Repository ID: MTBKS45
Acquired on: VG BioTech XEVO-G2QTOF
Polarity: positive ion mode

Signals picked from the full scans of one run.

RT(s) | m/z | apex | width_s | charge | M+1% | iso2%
69 | 230.987 | 3.6e2 | 2 | - | - | -
69 | 162.024 | 2.9e2 | 1 | - | - | -
69 | 147.079 | 3.5e2 | 1 | - | - | -
69 | 310.087 | 4.1e2 | 1 | - | - | -
69 | 263.016 | 3.6e2 | 2 | - | - | -
69 | 233.064 | 3.0e2 | 1 | - | - | -
70 | 141.959 | 4.5e2 | 3 | - | - | -
70 | 258.111 | 2.7e2 | 1 | - | - | -
70 | 133.058 | 3.4e2 | 1 | - | - | -
70 | 346.046 | 2.7e2 | 1 | - | - | -
70 | 104.107 | 2.8e2 | 0 | - | - | -
70 | 177.039 | 3.0e2 | 1 | - | - | -
70 | 169.036 | 3.5e2 | 1 | - | - | -
70 | 212.059 | 2.9e2 | 4 | - | - | -
70 | 133.061 | 2.8e2 | 3 | - | - | -
71 | 141.018 | 4.6e2 | 2 | - | - | -
71 | 189.039 | 3.4e2 | 2 | - | - | -
72 | 177.039 | 3.6e2 | 1 | - | - | -
72 | 162.022 | 3.2e2 | 1 | - | - | -
72 | 346.043 | 2.8e2 | 1 | - | - | -
72 | 157.013 | 4.1e2 | 3 | - | - | -
72 | 158.963 | 3.5e2 | 2 | - | - | -
72 | 263.018 | 3.2e2 | 1 | - | - | -
72 | 310.094 | 4.2e2 | 2 | - | - | -
72 | 263.090 | 3.6e2 | 3 | - | - | -
73 | 310.089 | 4.0e2 | 1 | 1 | 16 | -
73 | 141.958 | 5.0e2 | 2 | - | - | -
73 | 131.034 | 5.3e2 | 2 | - | - | -
73 | 310.084 | 2.9e2 | 1 | - | - | -
74 | 177.039 | 5.7e2 | 3 | - | - | -
74 | 141.018 | 5.1e2 | 3 | - | - | -
74 | 230.991 | 4.2e2 | 2 | - | - | -
74 | 310.096 | 3.3e2 | 2 | - | - | -
74 | 158.961 | 3.9e2 | 2 | - | - | -
74 | 158.963 | 3.5e2 | 1 | - | - | -
75 | 131.034 | 6.2e2 | 3 | - | - | -
75 | 147.077 | 3.2e2 | 2 | - | - | -
75 | 129.020 | 3.7e2 | 1 | - | - | -
75 | 148.060 | 2.7e2 | 1 | - | - | -
75 | 310.089 | 3.4e2 | 1 | - | - | -
75 | 358.098 | 3.2e2 | 1 | - | - | -
75 | 175.029 | 2.8e2 | 1 | - | - | -
75 | 196.047 | 5.4e2 | 1 | - | - | -
75 | 130.050 | 5.0e2 | 6 | - | - | -
75 | 116.070 | 2.6e2 | 2 | - | - | -
76 | 358.101 | 3.9e2 | 1 | - | - | -
76 | 124.039 | 3.8e2 | 1 | - | - | -
76 | 133.058 | 2.7e2 | 1 | - | - | -
76 | 196.043 | 3.8e2 | 1 | - | - | -
76 | 263.088 | 3.2e2 | 1 | - | - | -
76 | 196.070 | 4.0e2 | 1 | - | - | -
76 | 310.096 | 3.1e2 | 1 | - | - | -
76 | 186.958 | 2.9e2 | 1 | - | - | -
76 | 233.060 | 2.8e2 | 2 | - | - | -
76 | 162.023 | 3.1e2 | 1 | - | - | -
76 | 256.084 | 2.7e2 | 2 | - | - | -
78 | 263.090 | 2.8e2 | 1 | - | - | -
78 | 186.957 | 3.7e2 | 1 | - | - | -
79 | 310.096 | 2.6e2 | 1 | - | - | -
79 | 309.096 | 5.1e2 | 4 | - | - | -
80 | 309.090 | 4.7e2 | 1 | - | - | -
80 | 175.118 | 6.2e2 | 3 | - | - | -
80 | 263.091 | 3.0e2 | 1 | - | - | -
80 | 310.092 | 2.8e2 | 3 | - | - | -
81 | 186.959 | 2.8e2 | 1 | - | - | -
81 | 196.064 | 4.3e2 | 3 | - | - | -
81 | 175.122 | 5.6e2 | 1 | - | - | -
82 | 118.032 | 3.2e2 | 1 | - | - | -
83 | 382.038 | 4.1e2 | 2 | 1 | 16 | 17
83 | 348.073 | 3.8e2 | 1 | - | - | -
83 | 160.060 | 3.9e2 | 1 | - | - | -
83 | 396.996 | 2.8e2 | 2 | - | - | -
83 | 358.100 | 2.7e2 | 2 | - | - | -
84 | 348.066 | 5.9e2 | 1 | - | - | -
84 | 358.097 | 4.6e2 | 2 | - | - | -
84 | 133.030 | 2.8e2 | 1 | - | - | -
85 | 348.075 | 2.7e2 | 1 | - | - | -
85 | 175.121 | 6.2e2 | 2 | - | - | -
85 | 186.954 | 2.9e2 | 1 | - | - | -
85 | 263.089 | 2.9e2 | 1 | - | - | -
86 | 196.064 | 3.7e2 | 1 | - | - | -
86 | 348.071 | 2.6e2 | 1 | - | - | -
86 | 310.094 | 6.3e2 | 1 | - | - | -
87 | 358.101 | 3.5e2 | 2 | - | - | -
87 | 175.120 | 5.3e2 | 4 | - | - | -
88 | 162.020 | 5.2e2 | 1 | - | - | -
88 | 186.957 | 3.6e2 | 2 | - | - | -
88 | 162.023 | 6.2e2 | 3 | - | - | -
89 | 150.058 | 5.5e2 | 3 | - | - | -
90 | 150.062 | 3.6e2 | 1 | - | - | -
90 | 180.051 | 2.7e2 | 2 | - | - | -
91 | 340.082 | 3.5e2 | 1 | - | - | -
91 | 251.069 | 3.7e2 | 2 | - | - | -
91 | 346.046 | 3.0e2 | 2 | - | - | -
91 | 482.106 | 3.2e2 | 1 | - | - | -
91 | 346.052 | 2.9e2 | 1 | - | - | -
92 | 175.117 | 4.8e2 | 1 | - | - | -
92 | 615.173 | 3.5e2 | 2 | - | - | -
92 | 186.954 | 2.9e2 | 4 | - | - | -
92 | 130.046 | 3.1e2 | 1 | - | - | -
93 | 175.120 | 4.9e2 | 3 | - | - | -
93 | 150.056 | 2.7e2 | 1 | - | - | -
94 | 340.083 | 2.9e2 | 1 | - | - | -
94 | 168.065 | 3.8e2 | 0 | - | - | -
94 | 130.050 | 2.8e2 | 2 | - | - | -
95 | 482.106 | 3.6e2 | 2 | - | - | -
95 | 233.057 | 5.5e2 | 2 | - | - | -
95 | 358.094 | 2.6e2 | 0 | - | - | -
96 | 310.080 | 4.4e2 | 1 | - | - | -
96 | 175.118 | 3.9e2 | 5 | - | - | -
97 | 330.116 | 2.6e2 | 2 | - | - | -
97 | 130.050 | 2.7e2 | 2 | - | - | -
97 | 159.967 | 2.6e2 | 1 | - | - | -
98 | 175.122 | 3.9e2 | 2 | - | - | -
98 | 310.091 | 3.0e2 | 1 | - | - | -
99 | 113.964 | 3.2e2 | 1 | - | - | -
99 | 309.091 | 2.9e2 | 1 | - | - | -
100 | 175.117 | 4.4e2 | 1 | - | - | -
101 | 186.953 | 2.7e2 | 2 | - | - | -
101 | 358.104 | 5.0e2 | 1 | - | - | -
102 | 186.957 | 3.6e2 | 2 | - | - | -
102 | 130.049 | 3.6e2 | 1 | - | - | -
102 | 308.093 | 6.2e2 | 1 | - | - | -
102 | 175.120 | 3.8e2 | 3 | - | - | -
102 | 359.103 | 2.7e2 | 1 | - | - | -
103 | 524.062 | 2.6e2 | 1 | - | - | -
104 | 1101.178 | 3.4e2 | 1 | - | - | -
104 | 428.029 | 2.6e2 | 1 | - | - | -
104 | 664.114 | 5.4e2 | 1 | 1 | 34 | -
104 | 928.018 | 4.7e2 | 1 | - | - | -
104 | 930.013 | 2.9e2 | 1 | - | - | -
104 | 875.103 | 5.8e2 | 1 | - | - | -
104 | 1101.160 | 3.4e2 | 1 | 1 | 42 | 41
104 | 877.096 | 2.7e2 | 1 | - | - | -
104 | 129.037 | 6.2e2 | 1 | - | - | -
104 | 129.060 | 4.7e2 | 1 | - | - | -
104 | 929.016 | 3.8e2 | 1 | - | - | -
104 | 491.973 | 5.0e2 | 2 | - | - | -
104 | 929.031 | 3.4e2 | 1 | 1 | 37 | -
105 | 476.010 | 4.2e2 | 3 | - | - | -
105 | 664.113 | 3.9e2 | 1 | - | - | -
105 | 130.052 | 5.2e2 | 1 | - | - | -
106 | 210.062 | 2.6e2 | 1 | - | - | -
106 | 241.154 | 4.5e2 | 1 | - | - | -
106 | 270.095 | 4.3e2 | 1 | - | - | -
106 | 491.968 | 3.1e2 | 2 | - | - | -
106 | 229.155 | 4.0e2 | 3 | 1 | 24 | -
106 | 124.037 | 3.9e2 | 1 | - | - | -
106 | 270.098 | 5.5e2 | 1 | - | - | -
106 | 124.040 | 3.3e2 | 1 | - | - | -
106 | 186.954 | 2.6e2 | 1 | - | - | -
107 | 360.089 | 3.7e2 | 1 | - | - | -
107 | 175.116 | 3.0e2 | 1 | - | - | -
107 | 190.070 | 4.7e2 | 3 | - | - | -
107 | 197.052 | 3.9e2 | 1 | - | - | -
107 | 286.096 | 3.1e2 | 1 | - | - | -
107 | 256.132 | 2.6e2 | 1 | - | - | -
107 | 312.130 | 3.3e2 | 3 | - | - | -
107 | 141.959 | 4.3e2 | 2 | - | - | -
108 | 186.957 | 3.8e2 | 1 | - | - | -
108 | 270.094 | 3.1e2 | 1 | - | - | -
108 | 172.058 | 3.2e2 | 0 | - | - | -
108 | 148.060 | 3.9e2 | 0 | - | - | -
108 | 307.086 | 3.3e2 | 1 | - | - | -
108 | 147.043 | 4.7e2 | 1 | - | - | -
108 | 210.063 | 3.2e2 | 1 | - | - | -
108 | 166.074 | 2.9e2 | 1 | - | - | -
108 | 147.045 | 2.6e2 | 2 | - | - | -
108 | 123.045 | 3.0e2 | 2 | - | - | -
108 | 172.062 | 2.8e2 | 2 | - | - | -
108 | 166.058 | 3.8e2 | 1 | - | - | -
108 | 190.074 | 2.9e2 | 1 | - | - | -
109 | 470.102 | 5.3e2 | 1 | - | - | -
109 | 123.042 | 3.4e2 | 1 | - | - | -
109 | 328.125 | 3.0e2 | 2 | - | - | -
109 | 210.062 | 4.0e2 | 1 | - | - | -
109 | 247.056 | 3.1e2 | 2 | - | - | -
109 | 471.115 | 2.9e2 | 1 | - | - | -
109 | 241.152 | 6.2e2 | 1 | - | - | -
109 | 424.066 | 3.6e2 | 1 | - | - | -
110 | 127.038 | 5.3e2 | 3 | - | - | -
110 | 231.085 | 6.1e2 | 1 | - | - | -
110 | 166.067 | 5.2e2 | 1 | - | - | -
110 | 328.121 | 3.3e2 | 1 | - | - | -
110 | 372.117 | 3.0e2 | 1 | - | - | -
110 | 308.091 | 5.6e2 | 4 | - | - | -
110 | 163.060 | 4.8e2 | 2 | - | - | -
110 | 183.082 | 4.6e2 | 1 | - | - | -
110 | 186.955 | 3.7e2 | 1 | - | - | -
110 | 147.045 | 3.2e2 | 2 | - | - | -
110 | 247.059 | 5.0e2 | 1 | - | - | -
110 | 175.120 | 3.8e2 | 5 | - | - | -
111 | 414.157 | 2.9e2 | 1 | - | - | -
111 | 210.062 | 5.2e2 | 1 | - | - | -
111 | 309.024 | 2.6e2 | 1 | - | - | -
111 | 247.056 | 3.7e2 | 0 | - | - | -
111 | 414.163 | 2.9e2 | 2 | - | - | -
111 | 101.024 | 4.1e2 | 2 | - | - | -
111 | 380.041 | 3.4e2 | 2 | - | - | -
111 | 229.154 | 3.3e2 | 3 | - | - | -
